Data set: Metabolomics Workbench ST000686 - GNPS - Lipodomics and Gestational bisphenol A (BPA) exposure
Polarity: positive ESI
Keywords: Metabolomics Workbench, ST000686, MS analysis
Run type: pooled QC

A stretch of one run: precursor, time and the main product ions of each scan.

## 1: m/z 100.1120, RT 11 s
53.0399	2
53.0440	2
55.0553	100
58.0651	6
58.0745	2
59.0502	2
59.0615	2
71.9525	2
83.0845	65
100.1100	51

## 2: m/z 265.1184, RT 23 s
100.9182	44
112.8938	9
114.8924	26
122.9630	8
149.0221	100
152.0198	38
152.0562	8
165.0695	10
166.0859	16
166.9492	39
167.0899	19
184.0938	38
191.0379	22
207.0137	75

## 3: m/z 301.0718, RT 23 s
120.9654	3
136.9397	100
202.9686	5
218.9432	32

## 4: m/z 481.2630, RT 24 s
120.9651	1
136.9392	100
202.9681	6
218.9423	68
219.9457	1
234.9158	16
284.9717	6
300.9460	63
301.9489	1
316.9203	66
317.9243	2
382.9492	12
398.9230	9
481.2614	14

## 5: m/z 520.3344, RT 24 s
112.8957	65
114.8932	63
166.9499	58
191.9809	67
192.0395	62
284.9727	62
296.8689	58
324.8821	73
340.8599	52
355.9858	50
356.0432	77
438.9360	74
503.3034	63
520.3361	100

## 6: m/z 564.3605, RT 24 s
136.9390	61
138.9377	64
218.9420	36
220.9400	57
292.8746	36
294.8723	29
300.9450	63
302.9441	100
318.9177	55
400.9206	38
464.9525	32
466.7830	60
466.9512	73
482.9257	60

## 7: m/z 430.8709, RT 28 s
136.9392	94
166.9492	2
168.9473	3
234.9166	100
251.0299	4
267.0749	2
330.9579	2
332.8938	78
332.9576	4
333.0695	2
333.1570	1
349.0764	1
371.0029	5
430.8732	6

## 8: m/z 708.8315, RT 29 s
136.9393	37
234.9155	55
283.0500	48
316.9193	87
332.8920	50
414.8953	63
447.0537	30
453.1663	39
512.8715	67
610.8496	100
610.9115	34
611.0631	37
648.8508	32
708.8267	51

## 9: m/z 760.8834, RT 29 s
176.8733	25
218.9442	29
234.9147	23
300.9460	35
316.9202	31
480.9260	30
482.9301	30
564.9247	28
580.9034	73
662.7386	27
662.9221	23
663.0020	23
700.8325	34
760.8809	100

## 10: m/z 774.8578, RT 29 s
283.0480	23
300.9452	27
316.9194	50
381.0309	15
414.8974	16
480.9226	16
496.9014	65
578.9024	39
594.8802	35
676.7954	33
676.8762	29
676.9517	19
677.1553	17
774.8519	100

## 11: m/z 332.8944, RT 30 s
136.9395	100
168.9489	2
176.8742	3
234.9163	69
235.0510	2
251.1014	5
280.2326	1
315.1967	1
332.8949	10

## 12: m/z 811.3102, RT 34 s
397.1610	4
397.1986	2
425.1364	100
437.2053	3
453.1685	17
454.1659	3
455.1651	3
751.2667	2
811.3109	9

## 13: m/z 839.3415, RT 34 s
425.1367	29
453.1682	100
839.3426	15

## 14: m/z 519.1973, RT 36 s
437.1940	100
459.1744	3
519.1965	12

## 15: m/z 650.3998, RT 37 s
119.0852	5
203.1404	2
219.1732	77
235.1866	1
365.1675	1
415.2102	10
437.1980	6
453.1696	3
454.1663	8
552.1384	5
650.4053	100

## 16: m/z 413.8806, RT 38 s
119.0843	100
120.0884	5
129.0524	9
133.0645	16
134.0669	10
135.0809	11
279.1194	13
280.1246	6
353.0293	11
354.0299	24
370.1648	4
379.1989	4
396.3004	4
397.2057	8

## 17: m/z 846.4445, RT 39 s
119.0850	14
135.0798	3
281.1383	7
295.1170	2
397.2013	1
415.2124	100
432.2393	51
846.4465	21

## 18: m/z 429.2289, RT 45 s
83.0490	9
105.0679	3
117.0687	3
119.0842	80
133.0643	9
133.0997	58
175.0127	4
257.0547	10
309.1741	4
313.1194	100
369.0013	11
369.1820	87
411.3286	3
429.2264	84

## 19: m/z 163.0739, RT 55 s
50.0174	2
51.0256	6
53.0410	5
77.0392	52
95.0491	1
105.0338	100
163.0744	72

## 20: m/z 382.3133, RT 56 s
89.0586	14
133.0837	8
177.1120	5
186.0947	10
239.1499	40
259.1999	6
259.2231	16
301.1405	15
322.9890	5
340.9913	14
346.0226	11
346.2786	5
347.2572	16
365.2878	100

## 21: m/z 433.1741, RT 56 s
119.0852	90
120.0885	27
133.0643	7
134.0693	4
135.0790	19
136.0830	10
281.1384	9
282.1429	12
296.1227	4
414.8896	4
415.2083	4
415.3202	3
416.2144	100
433.1742	32

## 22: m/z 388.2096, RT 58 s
129.0538	7
163.0728	11
175.0145	24
217.1464	5
259.0706	5
315.1343	68
328.0840	4
332.1356	4
339.2127	4
353.2519	4
353.2713	5
371.1988	100
371.3136	11
388.2126	95

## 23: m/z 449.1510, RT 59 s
83.0486	2
147.1170	2
163.0149	4
175.0146	2
260.9928	7
315.0987	3
337.0233	40
389.3433	2
393.0860	100
395.3315	2
403.3578	3
413.3397	7
431.3522	12
449.1484	78

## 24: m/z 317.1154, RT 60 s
81.0669	4
97.1006	5
109.1034	3
236.2430	3
245.1470	3
250.1888	7
256.9649	21
264.2445	11
274.9731	6
281.2471	5
282.2491	59
299.2066	4
300.2618	43
317.1148	100

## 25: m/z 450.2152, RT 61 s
119.0851	50
135.0804	6
287.0912	7
337.0253	4
338.0269	14
349.0983	10
393.0865	12
394.0896	34
397.3143	10
404.3711	7
414.3392	11
432.3560	27
433.1765	100
450.2089	57

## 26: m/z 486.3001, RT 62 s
88.1121	60
230.2470	2
329.2097	2
391.3474	3
405.3705	8
415.3577	8
433.3627	14
451.3421	6
451.3697	7
469.2270	6
469.2583	8
469.3599	6
469.3860	7
486.2989	100

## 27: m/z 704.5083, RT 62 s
89.0605	2
133.0847	4
177.1116	3
273.2401	1
290.2682	2
309.1918	2
335.1279	6
336.1287	5
365.1353	1
391.1938	3
393.1756	2
547.3339	12
687.4875	11
704.5150	100

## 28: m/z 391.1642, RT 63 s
145.0984	6
149.0228	49
167.0352	9
173.0960	11
207.0459	3
225.0530	5
241.1204	10
243.0667	3
269.0429	3
279.1608	5
287.0543	10
331.0450	42
335.0993	6
391.1653	100

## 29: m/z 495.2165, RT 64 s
124.9998	1
184.0724	17
185.0741	4
216.9517	1
374.9440	1
389.3429	2
417.3382	1
435.1562	3
435.1786	1
435.3451	2
437.1888	1
477.3174	3
477.3898	1
495.2141	100

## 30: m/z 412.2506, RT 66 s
83.0841	28
89.0608	9
100.1118	100
133.0644	56
245.1167	56
261.2215	8
320.2573	18
352.0049	9
352.1690	19
359.2942	72
359.3148	14
377.3016	93
395.3162	35
412.2527	81

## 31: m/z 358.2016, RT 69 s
152.0634	10
193.1188	19
253.1419	24
256.9644	100
274.9776	10
277.1858	14
298.9467	12
309.2086	25
309.2401	44
313.1391	18
323.2525	11
341.0947	77
341.2673	12
358.2035	70

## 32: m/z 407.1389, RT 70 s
109.0974	2
119.0865	4
175.0134	2
256.9586	1
295.0333	5
324.9671	4
347.0259	4
347.1503	2
351.0962	15
357.2644	4
361.3113	3
371.2883	3
389.3033	1
407.1384	100

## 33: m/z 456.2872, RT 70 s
59.0617	4
60.0742	1
88.1120	11
127.0732	1
156.1368	28
235.2063	2
239.1484	1
392.3583	2
397.1989	1
420.3503	1
421.3259	3
421.3665	1
439.3448	6
456.2863	100

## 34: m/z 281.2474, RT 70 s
57.0721	6
107.0849	7
122.0297	7
123.0346	5
133.0625	7
135.0788	16
137.0947	11
149.0216	55
150.0259	76
151.0276	100
180.9777	6
207.0932	9
235.2031	5
281.2487	26

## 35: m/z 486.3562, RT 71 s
88.1119	65
329.1991	3
397.3462	4
399.2484	7
404.9982	4
405.3675	10
415.3566	27
432.3681	4
433.3680	15
441.2242	5
451.3757	9
469.3650	7
469.3901	13
486.3542	100

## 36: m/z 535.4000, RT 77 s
219.1364	1
307.1122	2
339.2501	33
363.1688	4
419.2380	2
419.2602	2
475.2968	10
475.3613	3
475.3885	1
500.3795	1
517.3842	7
518.1988	2
533.6910	2
535.3959	100

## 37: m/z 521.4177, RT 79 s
60.0830	1
86.0970	3
104.1072	16
105.1104	4
124.9997	7
166.0619	1
184.0728	100
185.0757	30
258.1094	2
259.1136	1
338.2773	3
444.2576	2
503.3330	33
519.6708	3

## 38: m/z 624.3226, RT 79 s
104.1076	23
105.1111	5
146.9820	3
262.0831	3
337.2770	3
461.2056	30
483.2503	39
503.1827	4
507.2470	5
521.2100	3
542.3231	92
564.3053	16
566.3208	13
624.3204	100

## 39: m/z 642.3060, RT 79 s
104.1085	4
236.9878	2
343.1952	11
399.2191	1
463.1970	2
467.1835	2
479.1861	3
523.2172	5
526.2594	10
539.1890	1
560.3027	2
582.2868	29
625.2673	2
642.3082	100

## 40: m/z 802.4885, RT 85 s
104.1072	6
184.0750	4
256.2985	12
483.2478	32
484.2509	16
518.3185	2
520.3405	6
521.3475	5
542.3212	100
543.3238	58
544.3287	12
566.3226	8
623.4421	3
802.4849	52

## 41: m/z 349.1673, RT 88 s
79.0579	12
133.0840	15
161.1011	10
175.1084	8
195.1264	13
257.2014	9
267.1640	100
285.1734	68
286.8896	13
289.1538	42
296.9190	10
303.1869	13
314.9221	17
331.9479	35

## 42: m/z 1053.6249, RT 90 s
475.2225	2
499.2196	2
518.3224	1
519.3259	1
534.2943	16
542.3194	1
558.2958	14
1037.6489	1
1053.6295	100

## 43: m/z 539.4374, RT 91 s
184.0723	19
223.1694	5
375.3568	6
379.2877	8
391.3569	17
457.4045	10
467.3900	9
485.4087	5
503.4085	48
504.4094	10
509.7778	5
521.4207	100
522.4254	16
539.4313	52

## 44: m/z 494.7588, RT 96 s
93.0709	6
133.0849	7
184.0704	100
375.1837	12
417.3772	6
459.3755	19
476.3203	7
476.3820	20
477.3935	16
477.4160	13

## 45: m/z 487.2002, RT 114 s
124.9978	1
149.0930	1
157.0580	1
157.0715	1
184.0712	1
219.0537	17
353.1292	9
434.3755	1
443.3174	1
469.3925	2
469.4062	1
487.2018	100

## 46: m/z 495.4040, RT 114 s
184.0726	23
195.1374	9
333.2811	15
379.1040	8
417.3875	9
431.3848	11
435.1689	14
435.2083	9
435.3835	9
441.3727	36
459.3873	61
477.3961	60
478.3343	13
495.4059	100

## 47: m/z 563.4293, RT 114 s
247.1675	1
283.1868	2
339.2510	25
503.3050	1
504.2447	2
504.2812	1
561.6204	1
563.4297	100

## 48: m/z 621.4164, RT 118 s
104.1058	2
184.0723	3
319.2045	1
341.1808	2
446.2059	2
458.2078	2
505.2827	3
561.3074	4
561.3761	1
561.3885	1
562.2977	2
576.1663	1
619.4377	1
621.4166	100

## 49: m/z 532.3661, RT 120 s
86.0968	2
104.1074	13
119.0853	1
146.9813	7
327.2901	10
429.2390	2
473.2657	100
530.6288	2

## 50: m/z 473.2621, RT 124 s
59.0617	7
146.9800	5
327.2847	3
413.3408	4
473.2667	100

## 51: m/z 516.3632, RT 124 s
104.1068	7
125.0012	3
161.0185	4
184.0736	11
299.1594	1
327.2873	5
333.2985	2
413.2600	4
456.1332	1
457.2326	1
457.2913	39
492.3539	2
510.3638	2
516.3639	100

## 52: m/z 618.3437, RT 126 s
88.0763	2
88.1128	100
119.0855	3
263.1248	2
397.2022	2
531.2728	6
533.3395	2

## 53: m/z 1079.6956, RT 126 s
119.0854	3
307.1215	2
397.2036	3
411.1845	2
473.2624	3
531.2754	38
532.2784	37
532.3369	16
548.3040	18
549.3070	17
553.2534	2
570.3549	11
1041.6753	7
1079.7070	100

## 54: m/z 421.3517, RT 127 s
89.0613	34
95.0835	7
133.0856	25
151.0960	5
177.1122	11
239.1483	100
320.1964	5
361.1501	6
361.2192	10
379.2288	6
385.2943	19
389.3045	6
403.3541	9
421.3555	71

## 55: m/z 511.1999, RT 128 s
86.0975	3
104.1074	22
105.1107	5
124.9997	5
184.0734	100
185.0764	27
258.1107	2
328.2937	6
434.2742	2
455.1377	51
473.1468	3
493.3501	39
511.1996	78

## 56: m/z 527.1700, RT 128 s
89.0594	9
133.0856	18
134.0899	5
177.1108	7
178.1156	5
224.0533	3
327.2025	48
328.2063	45
454.1276	8
471.1099	20
509.4114	3
510.1916	16
510.4120	28
527.1753	100

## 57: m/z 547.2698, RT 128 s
59.0620	18
119.0854	6
133.0651	2
146.9827	1
184.0746	1
342.3094	2
433.3325	5
487.2831	2
487.3102	2
488.2823	8
511.4166	2
529.4258	5
531.2789	3
547.2730	100

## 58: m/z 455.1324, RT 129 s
123.1191	1
212.2343	2
295.1939	2
335.1840	2
340.2128	2
348.7271	1
402.3406	3
420.3555	4
437.2040	3
455.1341	100

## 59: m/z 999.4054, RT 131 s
455.1353	12
473.1430	1
509.5683	1
511.2002	80
943.3517	2
999.4138	100

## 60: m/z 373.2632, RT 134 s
82.0708	3
95.0864	10
133.0669	4
246.2287	22
264.2407	28
284.2655	35
295.1969	65
306.2503	6
313.2006	14
338.2792	15
355.2471	10
356.2920	33
356.3173	10
373.2586	100

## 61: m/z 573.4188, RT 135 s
295.1922	1
387.3291	1
439.3488	1
453.1829	16
457.1377	3
471.1982	5
513.1231	2
513.2106	1
513.2402	1
513.3280	8
532.1708	5
537.4312	2
555.4393	8
573.4152	100

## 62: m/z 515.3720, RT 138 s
247.1668	10
265.1768	14
273.1825	16
291.1889	5
319.2255	2
323.2253	2
395.2396	2
411.1655	3
413.2602	2
455.1928	2
462.4180	3
473.2101	2
513.7344	4
515.3715	100

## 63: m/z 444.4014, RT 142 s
265.2129	7
311.2930	2
321.2767	2
323.2156	9
324.2120	12
391.3575	100
403.2150	10
409.3678	13
414.7998	4
426.3421	3
427.3052	5
427.3423	3
427.3809	13
444.4066	60

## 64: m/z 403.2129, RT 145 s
95.0850	1
119.0860	1
121.0983	1
175.1481	1
191.1781	1
284.2644	1
321.2097	23
329.1599	1
333.2785	2
339.2195	7
343.1985	5
361.2045	3
386.2953	1
403.2131	100

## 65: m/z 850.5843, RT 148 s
104.1065	2
465.2363	18
487.2808	15
524.3678	1
546.3542	67
568.3339	7
667.4567	1
747.4808	1
791.4406	2
847.8560	1
850.5920	100

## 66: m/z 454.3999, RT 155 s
85.0294	13
89.0604	23
90.0623	6
133.0857	27
134.0889	23
135.0896	12
239.1489	63
240.1516	89
241.1544	100
391.3552	16
395.3184	9
419.3553	11
436.3816	22
437.3738	87

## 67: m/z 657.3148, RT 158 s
525.1779	2
526.1856	3
527.1862	4
528.1884	6
581.2435	10
582.2464	10
583.2496	12
584.2523	33
637.3066	23
638.3102	23
639.3130	8
640.3151	100
654.3341	3
655.3366	3

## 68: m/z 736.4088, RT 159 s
83.0869	1
100.1120	13
581.2442	1
637.3066	2
656.2792	2
665.2834	1
736.4105	100

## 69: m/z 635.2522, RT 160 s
83.0500	15
184.0732	33
185.0814	17
219.1745	43
355.2171	100
361.1682	95
373.2306	56
381.2280	32
553.2555	88
575.2938	15
579.2296	40
581.2455	20
633.4078	42
635.2598	21

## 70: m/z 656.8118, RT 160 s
525.1812	8
526.1843	4
527.1888	5
528.1901	5
581.2429	38
582.2462	11
583.2496	23
584.2521	30
637.3065	100
638.3096	23
639.3120	31
640.3155	98
654.3322	11
656.8112	19

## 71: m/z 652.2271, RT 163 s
147.1156	9
184.0714	4
227.0472	3
239.0478	12
295.1109	6
337.0247	47
351.1728	4
393.0863	51
413.0578	7
469.1177	51
525.1802	95
581.2431	100
635.2925	55
637.3029	20

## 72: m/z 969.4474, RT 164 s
333.0597	1
642.3016	1
643.3173	21
644.1951	1
644.3198	4
651.3036	11
651.8071	5
657.1678	1
659.2896	60
660.2969	9
661.3254	9
966.3548	1
969.4570	100

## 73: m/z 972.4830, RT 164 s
525.1808	2
581.2443	14
582.2486	2
637.3083	100
638.3126	18
654.3342	26
655.3383	6
972.4876	18

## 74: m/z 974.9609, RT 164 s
525.1810	2
581.2474	14
582.2501	3
637.3078	100
638.3126	17
639.3170	2
640.3185	1
654.3359	14
655.3381	5
659.2902	76
660.2957	12
966.4561	3
966.9535	3
974.9621	54

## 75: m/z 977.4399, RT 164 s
659.2897	100
659.7911	3
660.2933	15
977.4442	74

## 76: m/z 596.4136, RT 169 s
137.0594	21
161.0603	3
194.0668	3
403.3588	78
427.3627	5
468.3599	5
536.2878	3
543.3681	14
543.4792	3
561.4908	18
578.4894	8
579.3848	3
579.5005	8
596.4205	100

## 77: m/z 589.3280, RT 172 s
59.0620	34
531.2725	1
557.4251	1
571.4257	1
587.4327	1
589.3297	100

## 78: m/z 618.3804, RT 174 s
88.0767	1
88.1124	46
119.0863	1
219.1734	2
337.2348	8
338.2392	8
339.2504	4
340.2552	2
382.1716	2
400.1830	2
531.2761	7
560.3654	2
616.4856	2
618.3719	100

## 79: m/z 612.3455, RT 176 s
74.0985	13
152.0795	9
263.2353	7
279.2283	7
297.2405	9
299.2587	6
315.2571	9
419.3772	8
487.0641	7
559.4727	13
577.4827	19
594.3469	8
595.4932	23
612.3463	100

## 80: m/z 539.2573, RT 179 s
104.1061	2
107.0490	4
131.0488	2
131.0844	5
144.0560	2
159.0793	35
175.0135	8
184.0724	9
185.0750	2
231.0775	10
253.1226	4
483.1930	18
521.3810	6
539.2551	100

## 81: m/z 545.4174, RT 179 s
165.0294	3
183.0402	4
229.0022	14
273.1852	5
295.2237	6
321.2388	3
379.0951	3
379.1167	2
435.1698	30
486.2744	1
527.4067	2
527.4734	2
527.4887	2
545.4159	100

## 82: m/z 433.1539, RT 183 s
123.0440	5
147.1136	6
165.0909	3
215.1411	9
223.0514	11
279.1138	4
335.1838	7
373.2419	29
373.2916	5
377.0900	24
397.2959	5
397.3432	11
415.3557	44
433.1534	100

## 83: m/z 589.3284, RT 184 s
59.0614	45
119.0825	1
133.0718	1
317.1786	1
531.2729	2
571.4282	1
571.4805	1
589.3275	100

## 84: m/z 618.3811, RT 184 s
88.0758	3
88.1117	76
119.0858	3
337.2332	15
338.2428	19
339.2449	5
435.1719	3
531.2761	22
560.3690	5
573.3335	3
618.3790	100

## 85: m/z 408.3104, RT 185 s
81.0188	18
94.0248	8
149.0195	8
195.1216	17
206.1517	9
221.1742	60
248.1611	9
250.1775	93
266.1713	25
348.2618	8
362.3029	27
391.3414	24
406.2930	19
408.3107	100

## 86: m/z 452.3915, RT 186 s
89.0592	13
133.0853	16
177.1109	9
183.0406	14
229.0016	14
239.1477	100
336.2505	4
388.3617	4
417.3375	12
417.3693	14
434.3237	6
434.3712	29
435.1693	35
435.3656	50

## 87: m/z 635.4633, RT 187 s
59.0625	1
329.2430	31
337.2047	1
353.1876	3
355.2153	9
373.2257	3
553.2535	6
575.2808	1
575.4074	2
599.4652	1
617.4469	2
617.5245	1
633.4331	2
635.4615	100

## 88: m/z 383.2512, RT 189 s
301.1395	3
323.2256	100
341.2359	33
359.2444	2
383.2531	20

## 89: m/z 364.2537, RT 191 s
57.0705	4
149.0240	3
150.0293	3
254.2544	5
255.2659	9
322.2000	4
323.2257	100
327.2870	4
328.2975	3
329.2954	56
341.2372	49
347.3071	46
359.2458	5
364.2519	5

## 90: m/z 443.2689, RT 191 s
309.2105	20
322.1987	1
323.2261	100
327.2198	6
341.2369	32
359.2467	4
383.2481	12
383.2827	6
401.2610	2
401.2935	1
443.2690	19

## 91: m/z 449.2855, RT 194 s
59.0619	3
104.9924	13
137.0187	3
307.2494	7
315.2226	12
367.2821	100
389.2606	37
407.2618	5
413.3457	5
414.3391	3
417.3371	3
431.3174	3
431.3907	9
449.2809	26
